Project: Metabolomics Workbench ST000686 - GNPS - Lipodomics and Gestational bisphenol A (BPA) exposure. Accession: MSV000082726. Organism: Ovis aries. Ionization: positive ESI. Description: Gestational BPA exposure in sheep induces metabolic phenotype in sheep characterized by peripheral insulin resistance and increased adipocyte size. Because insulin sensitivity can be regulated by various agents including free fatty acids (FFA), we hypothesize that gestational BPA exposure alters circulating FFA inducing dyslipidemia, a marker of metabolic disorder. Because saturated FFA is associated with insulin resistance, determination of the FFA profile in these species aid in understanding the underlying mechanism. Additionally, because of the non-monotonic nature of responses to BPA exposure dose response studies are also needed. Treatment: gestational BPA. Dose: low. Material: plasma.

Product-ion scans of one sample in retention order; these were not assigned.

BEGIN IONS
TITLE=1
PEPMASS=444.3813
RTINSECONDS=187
310.2131 6
323.2253 33
324.2293 100
328.2241 2
341.2372 10
342.2401 31
360.2499 2
383.2500 2
384.2510 10
384.2856 8
402.2589 2
END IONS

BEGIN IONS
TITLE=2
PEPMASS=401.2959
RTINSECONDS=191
88.1124 5
311.2956 27
312.2961 65
312.3162 18
322.9748 28
323.2260 54
331.2267 14
341.0930 56
341.2410 31
343.1905 19
360.2239 20
366.3449 5
383.2767 46
401.3016 100
END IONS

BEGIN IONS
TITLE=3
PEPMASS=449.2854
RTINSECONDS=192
104.9923 10
307.2513 3
315.2292 6
367.2829 100
389.2643 24
407.2693 2
449.2880 22
END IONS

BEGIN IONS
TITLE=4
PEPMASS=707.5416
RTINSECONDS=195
184.0704 2
184.0760 1
328.2982 4
345.3029 3
346.3058 5
362.3293 2
363.3271 4
517.3929 1
647.4568 4
705.2180 5
707.5453 100
END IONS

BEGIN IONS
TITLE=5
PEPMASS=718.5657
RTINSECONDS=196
163.1088 1
184.0717 4
329.2476 3
330.2471 3
367.2919 1
603.5290 1
636.4962 1
659.2834 2
659.3078 3
660.3027 1
700.4326 7
718.5637 100
END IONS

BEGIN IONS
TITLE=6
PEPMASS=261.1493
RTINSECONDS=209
98.9757 100
99.9783 28
116.9853 5
140.0026 60
140.9594 12
141.0036 12
141.0407 18
158.9923 10
159.0195 3
159.0348 19
159.9988 16
160.0362 11
177.0441 3
200.0548 32
201.0990 14
220.0917 19
261.1519 29
END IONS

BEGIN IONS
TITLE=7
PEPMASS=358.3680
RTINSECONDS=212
99.0097 2
109.1015 1
117.0165 1
165.1248 1
191.1758 1
229.1454 2
256.9614 10
256.9751 2
257.0006 2
274.9738 5
298.8773 2
298.9495 1
309.2755 1
309.2878 1
327.2935 2
340.3557 4
341.0924 14
341.2294 1
341.2650 6
341.2855 2
341.3033 2
358.3673 100
END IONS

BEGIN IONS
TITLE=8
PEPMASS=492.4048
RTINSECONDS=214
57.0726 3
60.0812 3
86.0970 3
88.1117 2
100.1135 8
102.1275 85
124.9999 3
163.0113 10
251.0467 21
307.1095 31
363.1730 82
380.1761 6
407.3329 4
414.8629 3
419.2367 44
433.2773 16
436.2263 5
439.3561 5
475.2966 100
492.4067 65
END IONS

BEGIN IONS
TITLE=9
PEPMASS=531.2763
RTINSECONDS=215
117.0694 2
119.0844 47
133.0641 13
235.1466 2
243.0999 4
279.1229 1
307.1176 3
397.2010 6
411.1789 6
433.1528 2
531.2736 100
END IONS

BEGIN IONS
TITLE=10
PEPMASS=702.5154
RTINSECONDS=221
133.0648 2
133.0902 1
177.0909 22
184.0717 1
221.1329 1
309.1826 1
391.2816 1
424.3573 1
503.2827 2
503.3050 3
660.2935 1
661.2908 6
702.5181 100
END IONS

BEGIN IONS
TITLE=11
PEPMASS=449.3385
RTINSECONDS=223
59.0622 100
328.0080 3
389.1860 3
389.3057 3
393.3064 3
417.3326 9
431.3630 9
431.3897 31
432.3573 8
449.3339 82
END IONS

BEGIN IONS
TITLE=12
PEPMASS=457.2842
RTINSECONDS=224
155.0313 3
173.0411 6
285.1648 7
289.0972 8
323.2262 86
337.2418 36
341.2361 21
345.1622 14
355.2515 17
379.2543 2
397.2634 13
397.2905 34
401.2241 35
415.3009 9
416.2770 2
457.2852 100
END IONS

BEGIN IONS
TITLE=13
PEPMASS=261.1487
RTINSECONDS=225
98.9744 100
99.9785 31
140.0018 38
141.0045 40
159.0316 22
159.9913 12
160.0359 8
177.0435 9
178.0534 9
200.0225 5
201.0227 18
201.0603 30
END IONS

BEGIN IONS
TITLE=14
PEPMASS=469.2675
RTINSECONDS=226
59.0624 2
245.9443 1
377.3090 1
382.3356 5
409.3296 5
469.2691 100
END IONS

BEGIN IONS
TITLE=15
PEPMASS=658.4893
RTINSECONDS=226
133.0663 3
177.0904 41
221.1402 3
430.8741 1
459.2581 8
600.4113 1
658.4902 100
END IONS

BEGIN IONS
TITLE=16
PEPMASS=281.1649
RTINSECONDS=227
98.9744 2
121.0270 5
122.0317 5
123.0317 2
149.0224 55
150.0255 73
151.0276 100
180.9757 4
205.0844 4
206.0872 5
207.0900 13
263.2346 2
281.1678 11
END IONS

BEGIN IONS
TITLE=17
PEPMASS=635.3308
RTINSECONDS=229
163.1103 3
219.1732 5
223.0514 2
225.0629 1
241.1940 1
271.2013 1
283.1065 1
297.1235 1
305.0269 1
335.1759 2
353.1861 1
361.0994 2
467.1378 9
523.2024 19
561.4422 2
575.0980 1
575.3326 1
579.2641 21
603.4562 1
618.4346 1
633.3029 1
635.3279 100
END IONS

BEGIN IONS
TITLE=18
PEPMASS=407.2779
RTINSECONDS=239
286.9685 1
346.8676 1
347.2909 2
363.2896 6
364.9002 1
365.1388 1
371.3387 1
375.3197 1
375.3311 2
389.3073 2
389.3412 2
407.2772 100
END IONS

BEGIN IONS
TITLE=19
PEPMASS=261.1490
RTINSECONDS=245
56.9633 2
98.9767 100
99.9793 29
128.9522 3
140.0023 30
140.9634 6
141.0028 29
158.9947 21
159.0326 27
159.9992 18
160.0365 32
178.0429 4
200.0254 8
200.9736 4
201.0617 20
243.0995 4
261.1518 5
END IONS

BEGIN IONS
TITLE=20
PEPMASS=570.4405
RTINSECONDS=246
88.1137 2
133.0651 8
177.0899 76
371.2063 15
413.2703 4
517.4552 3
568.6166 2
570.4387 100
END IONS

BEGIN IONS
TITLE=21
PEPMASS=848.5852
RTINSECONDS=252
184.0717 15
610.3365 1
665.5018 2
734.6624 1
788.4299 3
789.5047 3
813.0885 1
830.5717 30
830.6207 1
831.4616 2
845.8493 1
848.5826 100
END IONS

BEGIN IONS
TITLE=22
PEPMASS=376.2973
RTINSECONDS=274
98.9703 2
98.9787 2
214.9521 3
256.9641 77
274.9727 15
316.9066 3
316.9241 6
317.0008 5
341.3047 3
376.2998 100
END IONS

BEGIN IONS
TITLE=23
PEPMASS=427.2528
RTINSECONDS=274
88.1124 1
153.1241 1
164.9855 10
178.9988 19
180.9801 5
185.1191 1
192.9782 1
194.9947 7
196.9741 2
210.9889 2
247.0622 13
261.0776 3
262.9824 3
263.0688 1
265.0731 3
267.2607 2
281.0703 1
301.1380 2
317.1767 1
329.1372 1
344.9835 2
427.2514 100
END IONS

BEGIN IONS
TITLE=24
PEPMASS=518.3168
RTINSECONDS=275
88.1111 3
180.9773 21
360.3235 81
361.1978 7
417.1596 14
458.2857 4
473.3284 9
476.3062 4
501.3291 12
518.3118 100
END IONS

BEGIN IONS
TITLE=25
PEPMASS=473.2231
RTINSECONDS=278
147.0195 13
147.1158 5
165.0302 5
210.9911 3
229.0018 5
249.0674 3
305.0337 5
305.1296 4
361.0964 10
361.1930 11
417.1600 100
417.2565 5
473.2231 44
END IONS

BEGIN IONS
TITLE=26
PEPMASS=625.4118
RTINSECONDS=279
119.0851 18
215.1415 3
223.0515 11
271.2062 5
279.1154 8
297.1239 3
335.1755 8
397.0600 3
453.1242 13
509.1857 42
512.1915 3
513.1948 3
565.2504 100
569.2615 3
621.3162 5
625.4135 58
END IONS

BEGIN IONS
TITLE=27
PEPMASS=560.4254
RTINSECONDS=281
88.1124 41
287.1411 4
361.1944 13
397.2978 3
417.2529 3
473.3168 3
542.4503 4
542.4979 6
560.4222 100
END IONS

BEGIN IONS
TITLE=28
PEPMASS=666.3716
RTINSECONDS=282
279.1139 2
335.1773 2
433.1538 2
453.1235 3
509.1862 12
565.2488 10
621.3118 100
666.3700 100
END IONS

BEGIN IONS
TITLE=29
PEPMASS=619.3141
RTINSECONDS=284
147.1185 28
223.0493 18
241.0622 55
431.1400 85
453.1267 100
525.9028 81
543.9084 55
END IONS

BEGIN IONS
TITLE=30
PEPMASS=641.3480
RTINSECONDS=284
224.0555 2
272.2097 2
280.1191 2
455.1299 4
456.1325 4
510.1913 3
511.1935 11
512.1964 17
567.2578 5
568.2592 15
623.3204 5
624.3228 100
641.3472 14
END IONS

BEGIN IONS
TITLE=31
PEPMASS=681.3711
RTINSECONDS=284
213.1637 2
215.1430 6
223.0521 10
241.1953 3
243.1746 3
271.2062 15
279.1152 16
297.1259 2
335.1783 23
397.0618 5
453.1244 21
509.1863 57
565.2495 70
619.3138 4
621.3125 100
622.3395 3
639.3231 2
681.3740 5
END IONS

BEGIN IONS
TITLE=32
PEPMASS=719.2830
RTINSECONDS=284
184.0736 6
213.1635 1
215.1425 2
223.0520 4
241.0609 1
271.2049 4
279.1145 6
297.1257 1
335.1775 4
367.1027 1
385.1109 1
391.1349 1
397.0601 3
453.1224 13
509.1848 21
565.2494 6
621.3099 2
643.2924 2
659.2614 3
677.2723 1
701.5587 1
719.2803 100
END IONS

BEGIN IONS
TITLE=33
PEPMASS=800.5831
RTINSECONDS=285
184.0729 29
643.2944 4
782.5715 100
800.5807 56
END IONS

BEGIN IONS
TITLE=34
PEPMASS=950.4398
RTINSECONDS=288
271.2083 1
453.1242 1
509.1889 1
565.2486 1
621.3116 10
622.3065 1
638.3341 4
640.2853 2
640.7842 1
643.2917 2
644.2939 1
774.3490 2
890.5410 1
945.3965 2
950.4379 100
END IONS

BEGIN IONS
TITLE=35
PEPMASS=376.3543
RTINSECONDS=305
172.9442 1
256.9649 36
274.9740 8
317.0258 1
317.0559 3
341.2277 1
376.3550 100
END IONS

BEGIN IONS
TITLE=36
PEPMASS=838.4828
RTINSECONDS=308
184.0725 7
604.3445 1
620.3304 1
655.4891 1
782.4235 2
820.5884 24
822.5020 1
838.4825 100
END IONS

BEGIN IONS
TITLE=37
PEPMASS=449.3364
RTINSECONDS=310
59.0619 100
251.1014 3
298.2818 10
417.3750 8
431.3853 8
449.3351 99
END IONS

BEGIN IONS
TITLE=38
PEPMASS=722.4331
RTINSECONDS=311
88.1104 2
100.1115 2
101.1088 3
102.1286 12
184.0714 37
291.2321 2
359.2555 5
468.3660 1
474.4623 2
514.4609 30
539.4667 12
565.2444 12
621.3154 22
621.3319 3
638.4501 13
663.4493 9
663.4602 4
697.5251 4
722.4365 100
END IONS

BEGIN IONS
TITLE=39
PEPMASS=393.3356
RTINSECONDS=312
57.0716 2
71.0855 2
72.0881 1
113.1319 1
122.0329 1
149.0230 38
150.0254 24
151.0273 14
167.0328 4
168.0357 3
169.0374 2
184.0729 6
185.0780 1
280.1603 2
281.1623 3
354.2486 1
363.7528 2
375.3241 2
393.3346 100
END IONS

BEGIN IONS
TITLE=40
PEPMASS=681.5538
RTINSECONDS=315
86.1020 3
335.1803 2
360.2626 2
453.1233 10
468.4740 2
498.4836 25
509.1871 28
565.2500 16
621.3147 87
622.3152 5
622.4767 36
681.5543 100
END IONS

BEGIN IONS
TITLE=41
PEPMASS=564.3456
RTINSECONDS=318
203.1423 2
219.1732 68
260.1639 23
303.1707 2
346.1764 45
564.3437 100
END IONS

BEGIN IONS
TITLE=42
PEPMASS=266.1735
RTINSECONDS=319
93.0370 5
121.0263 18
122.0307 6
149.0219 98
150.0251 100
192.9652 9
206.0873 6
249.1289 4
249.1857 2
266.1726 76
END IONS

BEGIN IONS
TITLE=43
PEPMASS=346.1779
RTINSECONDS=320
98.9831 7
117.0693 1
134.1052 2
155.0271 3
159.1151 7
161.0964 4
172.1109 3
174.1007 4
185.1197 1
199.1457 3
199.1716 3
217.1594 4
244.1327 24
252.9950 9
260.1633 53
286.1746 6
329.0049 12
329.0870 6
346.1760 100
END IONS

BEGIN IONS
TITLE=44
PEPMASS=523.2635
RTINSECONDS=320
107.0485 6
115.0509 1
117.0702 2
129.0687 2
131.0477 2
131.0854 10
141.0685 2
144.0581 2
145.0646 2
159.0186 9
159.0798 55
215.0810 10
253.1209 7
505.4550 3
521.5801 3
523.2629 100
END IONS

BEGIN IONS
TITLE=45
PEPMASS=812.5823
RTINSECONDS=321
184.0723 22
599.5027 1
723.5546 2
753.5119 1
776.4769 1
794.5731 51
812.5911 100
END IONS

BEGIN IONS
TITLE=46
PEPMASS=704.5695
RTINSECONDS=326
124.9981 1
184.0728 26
185.0760 10
186.0766 8
187.0764 2
702.3351 1
704.5714 100
END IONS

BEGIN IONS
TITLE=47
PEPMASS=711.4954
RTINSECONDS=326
59.0621 9
146.9803 1
506.4961 1
524.5013 1
528.4769 21
652.4699 37
711.5021 100
END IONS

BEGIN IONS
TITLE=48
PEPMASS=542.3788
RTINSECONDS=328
114.0680 5
196.9768 6
222.9963 6
225.0060 32
235.0264 12
237.0467 7
243.0144 22
253.0375 30
271.0472 8
297.2771 10
443.3902 9
483.2465 9
507.3341 100
525.3580 3
525.4825 13
542.3757 60
END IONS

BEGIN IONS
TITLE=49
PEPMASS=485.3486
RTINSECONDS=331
59.0618 28
181.0831 5
418.3753 5
424.3317 6
425.3476 16
455.7611 6
467.3500 100
467.4059 9
468.3400 9
468.4408 11
483.7932 6
END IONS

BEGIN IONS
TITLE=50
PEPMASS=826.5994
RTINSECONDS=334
184.0727 27
643.4719 6
767.4646 5
808.5897 100
826.5991 76
END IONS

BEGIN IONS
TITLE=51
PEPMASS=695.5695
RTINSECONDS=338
86.0969 1
482.4947 3
488.4837 2
506.4878 1
512.5014 18
580.5347 2
610.3294 1
635.5004 1
636.4946 32
693.3253 1
695.5696 100
END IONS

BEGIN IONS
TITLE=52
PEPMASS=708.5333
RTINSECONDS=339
88.1127 6
146.9829 1
184.0731 3
280.2639 1
386.1753 1
455.8018 1
488.4851 9
489.4906 1
501.4974 1
506.4979 6
512.4946 4
525.5100 2
567.4761 3
636.4826 2
636.5081 2
649.4192 5
649.4932 4
649.5099 1
668.4283 3
678.9987 7
679.5118 3
708.5339 100
END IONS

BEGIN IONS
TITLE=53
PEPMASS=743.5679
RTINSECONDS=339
184.0722 8
185.0747 1
559.4925 1
560.5024 15
684.4937 17
684.5315 1
741.1506 1
743.5649 100
END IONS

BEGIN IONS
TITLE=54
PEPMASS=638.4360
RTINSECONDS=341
88.1125 30
271.2041 2
279.1152 3
335.1777 4
453.1229 5
495.2630 2
509.1852 15
509.2126 2
565.2499 9
621.3084 70
638.4321 100
END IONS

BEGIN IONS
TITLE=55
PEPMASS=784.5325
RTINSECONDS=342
184.0730 14
203.1429 3
219.1737 100
601.4772 4
604.3047 2
725.4682 3
726.5391 2
728.4696 4
766.5780 8
784.5334 52
END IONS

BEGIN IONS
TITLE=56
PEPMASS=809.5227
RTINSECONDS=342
124.9987 3
184.0731 83
185.0763 10
370.1744 2
372.1794 4
590.3503 4
591.3545 4
806.8904 3
809.5216 100
END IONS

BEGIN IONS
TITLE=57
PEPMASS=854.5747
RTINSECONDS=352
184.0727 27
671.4922 2
795.4890 2
836.6189 40
851.8109 1
854.5729 100
END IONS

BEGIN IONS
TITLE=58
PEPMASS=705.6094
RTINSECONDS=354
124.9996 3
184.0734 100
185.0763 39
186.0777 17
687.5731 4
703.3168 2
END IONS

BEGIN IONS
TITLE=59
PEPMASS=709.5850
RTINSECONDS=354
184.0731 10
185.0767 3
186.0760 1
280.2671 1
496.5048 2
502.5024 1
520.5095 2
526.5186 16
650.5131 32
651.5035 1
709.5864 100
END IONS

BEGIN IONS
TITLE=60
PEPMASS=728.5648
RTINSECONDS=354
146.9810 1
184.0731 4
502.5072 1
520.5124 1
523.5206 1
542.4929 23
543.4932 3
544.4967 6
545.5055 8
666.4865 9
668.4924 6
669.4936 20
725.5586 1
726.1978 1
728.5687 100
END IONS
